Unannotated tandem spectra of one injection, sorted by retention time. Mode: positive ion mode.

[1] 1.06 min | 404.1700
M/Z,height
55.0551,11
70.0656,10
72.0814,9
84.0814,10
85.9448,6
101.0602,12
150.0549,16
216.0671,8
304.1187,8
309.2773,13
404.1704,100

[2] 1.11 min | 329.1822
M/Z,height
70.0659,8
84.0813,12
104.0793,5
110.0971,6
123.0441,5
131.8737,5
154.0872,6
272.7207,6
309.2651,10
329.1822,100

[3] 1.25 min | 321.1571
M/Z,height
54.9326,3
60.0773,3
70.0658,4
84.0812,11
116.9194,4
203.0930,12
217.7455,4
221.1023,7
266.7679,4
274.9065,5
303.1425,10
321.1547,100

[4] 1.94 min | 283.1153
M/Z,height
56.9414,4
70.0657,9
74.0717,7
84.0812,8
86.0968,10
140.0701,8
193.8804,5
265.1050,7
283.1145,100

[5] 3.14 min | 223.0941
M/Z,height
55.0188,6
79.0547,6
81.0705,10
93.0705,9
99.0809,6
107.0861,10
121.1015,12
145.1012,7
149.0970,7
151.8612,6
163.1116,6
163.1477,6
177.1275,6
205.1223,9
205.1580,6
223.0941,100

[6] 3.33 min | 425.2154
M/Z,height
55.0552,47
58.8971,26
61.9053,33
70.0658,75
81.0341,45
83.0861,98
84.0813,80
86.0970,68
95.0861,33
95.9609,37
107.0498,39
108.9784,29
116.0705,40
124.0759,59
126.0918,91
133.1013,30
156.0110,100
159.1806,30
163.0941,37
180.1017,44
202.0844,95
301.1325,39
315.1696,37
329.0258,38

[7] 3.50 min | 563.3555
M/Z,height
70.0658,9
83.0861,8
84.0811,8
86.0969,20
120.0810,8
126.0915,14
180.1018,8
202.9340,5
253.1341,13
254.1183,5
269.8706,6
271.1441,7
545.3392,8
563.3578,100

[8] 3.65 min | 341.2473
M/Z,height
55.0552,5
81.0706,14
83.0859,7
84.0816,6
93.0705,12
95.0860,13
105.0703,10
107.0861,12
109.1014,8
118.1096,5
119.0858,11
121.1016,7
131.0860,9
133.1016,7
136.0626,5
145.1013,16
147.1170,13
159.1170,7
161.0960,6
161.1324,10
171.1168,6
173.0967,5
173.1327,8
185.1317,5
187.1481,6
197.1328,5
201.1634,16
279.2796,5
281.2268,6
305.2260,8
323.2370,15
341.2482,100

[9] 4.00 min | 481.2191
M/Z,height
56.9925,4
81.0704,6
84.0814,6
284.9282,5
306.0636,5
463.3497,7
481.2171,100

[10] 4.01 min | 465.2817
M/Z,height
54.0621,6
58.9020,7
67.0904,5
70.0659,11
83.0861,9
84.0817,8
86.0972,8
91.9250,8
95.0860,13
199.1492,7
201.1639,7
241.9052,7
318.1532,10
465.2876,100

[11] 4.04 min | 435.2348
M/Z,height
67.0551,7
79.0544,7
81.9424,6
83.0862,12
84.0816,9
93.0703,11
95.0859,15
119.0859,7
126.0911,8
135.1171,8
200.1096,8
201.1639,9
264.0880,8
409.1860,9
417.2255,10
435.2345,100

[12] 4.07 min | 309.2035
M/Z,height
67.0552,5
81.0704,16
83.0861,12
91.0549,5
93.0703,9
95.0862,6
109.1018,5
119.0857,7
120.0810,5
121.1013,7
126.0915,13
184.1884,4
226.2092,5
273.1849,7
291.1961,7
305.9311,5
309.2034,100

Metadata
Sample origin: Homo sapiens
Acquired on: Q Exactive
Clinical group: rheumatoid arthritis
Time: visit T2
Treatment: anti-inflammatory diet
Extract: methanol-water (1:1)
Method: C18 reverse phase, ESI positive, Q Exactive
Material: feces
Project: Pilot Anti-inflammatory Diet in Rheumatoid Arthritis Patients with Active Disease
